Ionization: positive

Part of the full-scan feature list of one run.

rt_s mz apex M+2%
356 257.975 3.0e3 -
356 414.754 3.0e3 -
356 290.945 3.2e3 -
356 169.045 3.1e3 -
357 255.945 1.2e4 -
357 282.903 4.3e3 -
357 790.555 3.1e3 -
358 398.325 1.2e4 -
358 301.079 3.6e3 -
359 282.907 4.4e3 -
359 354.283 3.2e3 -
359 457.399 9.3e3 -
359 256.958 3.7e3 -
361 188.919 1.3e4 -
361 318.875 1.2e4 -
361 316.054 1.1e4 -
361 100.112 6.6e3 -
361 192.940 5.2e3 -
361 77.038 5.0e3 -
361 280.094 4.8e3 -
361 259.988 3.4e3 -
361 177.111 3.1e3 -
361 104.107 4.2e3 -
361 459.355 5.8e3 -
361 520.339 5.7e3 -
361 327.078 4.5e3 -
361 167.549 4.3e3 -
361 149.082 3.8e3 -
361 437.191 3.2e3 -
361 544.338 3.2e3 -
361 177.953 3.0e3 -
362 125.085 4.6e3 -
362 603.537 3.2e3 -
362 272.933 8.0e3 -
362 236.999 4.6e3 -
362 234.040 2.9e3 -
363 218.151 4.8e3 -
363 126.993 4.9e3 -
364 354.283 3.2e3 -
364 330.335 7.3e3 -
364 176.557 3.0e3 -
365 289.153 3.3e3 -
365 448.340 3.5e3 -
365 303.230 3.9e3 -
366 126.991 5.5e3 -
366 424.342 1.5e4 -
367 235.169 1.3e4 -
367 369.356 2.9e3 -
368 125.082 4.8e3 -
368 147.036 3.7e3 -
368 218.151 4.4e3 -
369 466.293 4.6e3 -
369 217.107 4.1e3 -
369 358.202 3.6e3 -
369 506.361 3.3e3 -
370 335.190 6.5e3 -
370 319.222 4.7e3 -
370 317.178 4.6e3 -
370 342.225 2.9e3 -
370 61.008 7.8e3 -
370 104.107 3.7e3 -
370 790.562 3.2e3 -
370 496.340 1.0e4 -
371 291.232 7.0e3 -
371 218.151 4.5e3 -
372 272.936 6.7e3 -
372 332.331 3.0e3 -
373 261.130 2.9e3 -
374 359.190 1.1e4 -
374 343.225 5.8e3 -
374 341.179 5.8e3 -
374 239.665 5.3e3 -
374 301.073 4.6e3 -
374 285.221 1.0e4 -
374 395.372 4.8e3 -
374 267.210 3.4e3 -
374 790.553 3.1e3 -
374 605.548 6.2e3 -
375 256.954 3.4e3 -
375 796.543 9.9e3 15
375 327.232 6.9e3 -
375 796.535 1.0e4 15
375 801.497 3.0e3 -
376 757.468 1.3e4 -
376 147.035 3.9e3 -
376 336.310 1.3e4 -
376 329.208 4.3e3 -
376 375.205 3.0e3 -
376 291.253 1.5e4 -
376 280.232 3.1e3 -
377 714.442 9.1e3 -
377 380.335 6.6e3 -
377 691.458 4.2e3 -
377 237.002 4.0e3 -
377 401.289 4.0e3 -
377 736.510 3.9e3 16
377 454.291 8.1e3 -
377 729.416 3.5e3 23
378 692.487 6.3e3 -
378 282.903 3.8e3 -
378 647.434 8.0e3 -
378 685.387 5.7e3 17
378 664.723 5.6e3 -
378 309.623 3.7e3 -
379 648.459 8.9e3 -
379 518.321 8.7e3 -
379 580.291 5.1e3 -
379 276.654 5.1e3 -
379 343.194 3.9e3 -
379 603.408 1.2e4 -
379 620.690 1.1e4 -
379 648.467 8.5e3 -
379 321.183 4.7e3 -
379 641.361 7.3e3 20
380 402.356 8.3e3 -
380 559.384 1.7e4 -
380 576.655 1.5e4 -
380 597.339 9.9e3 14
380 435.309 7.6e3 -
380 295.226 3.3e3 -
380 365.135 1.7e4 -
380 604.436 1.2e4 -
380 299.170 5.6e3 -
381 236.999 3.9e3 -
381 333.331 3.5e3 -
381 332.332 1.5e4 -
381 560.410 1.5e4 8
381 532.618 1.3e4 -
381 255.942 9.6e3 -
381 553.311 9.5e3 -
381 233.190 3.0e3 -
382 399.249 1.2e4 -
382 488.584 5.5e3 -
382 203.106 3.2e3 -
382 493.540 3.1e3 -
382 509.287 7.4e3 -
382 465.260 5.7e3 -
382 437.200 5.5e3 -
382 255.144 4.3e3 -
382 315.181 4.8e3 -
382 449.506 4.0e3 -
382 121.065 2.9e3 -
383 384.307 9.6e3 -
383 271.154 8.5e3 -
383 405.467 5.8e3 -
383 356.278 5.3e3 -
383 232.930 5.3e3 -
383 400.306 1.6e4 -
383 255.945 9.5e3 -
383 377.204 4.5e3 -
383 377.211 4.7e3 -
383 237.002 3.8e3 -
383 227.127 2.9e3 -
384 327.247 5.9e3 -
384 359.191 3.9e3 -
384 463.264 3.6e3 -
384 256.954 3.1e3 -
385 272.933 6.7e3 -
385 105.953 3.2e3 -
385 284.330 9.5e3 -
385 282.903 3.6e3 -
385 283.223 3.7e3 -
386 480.309 5.1e3 -
386 218.148 3.9e3 -
386 225.914 5.9e3 -
386 437.193 3.5e3 -
386 372.345 6.5e3 -
386 125.083 5.1e3 -
386 372.350 6.5e3 -
386 329.247 6.3e3 -
387 125.087 5.5e3 -
387 604.436 2.9e3 -
387 283.227 2.9e3 -
388 280.653 6.8e3 -
388 605.552 5.3e3 -
388 476.245 1.9e4 -
388 438.511 1.8e4 -
388 433.201 1.7e4 -
388 266.284 5.6e3 -
388 456.213 4.8e3 -
388 257.601 4.1e3 -
388 474.225 4.0e3 -
388 539.239 3.7e3 -
388 247.630 3.7e3 -
388 177.954 3.1e3 -
388 302.634 2.8e3 -
389 305.246 1.0e4 -
389 277.216 7.9e3 -
389 456.221 5.7e3 -
389 506.269 3.1e3 -
389 269.660 2.9e3 -
389 504.342 1.0e4 -
389 105.955 3.0e3 -
389 566.311 4.6e3 -
390 502.326 1.4e4 -
390 564.295 6.5e3 -
390 480.569 3.6e3 -
390 268.656 4.3e3 -
390 301.627 4.0e3 -
391 318.878 1.3e4 -
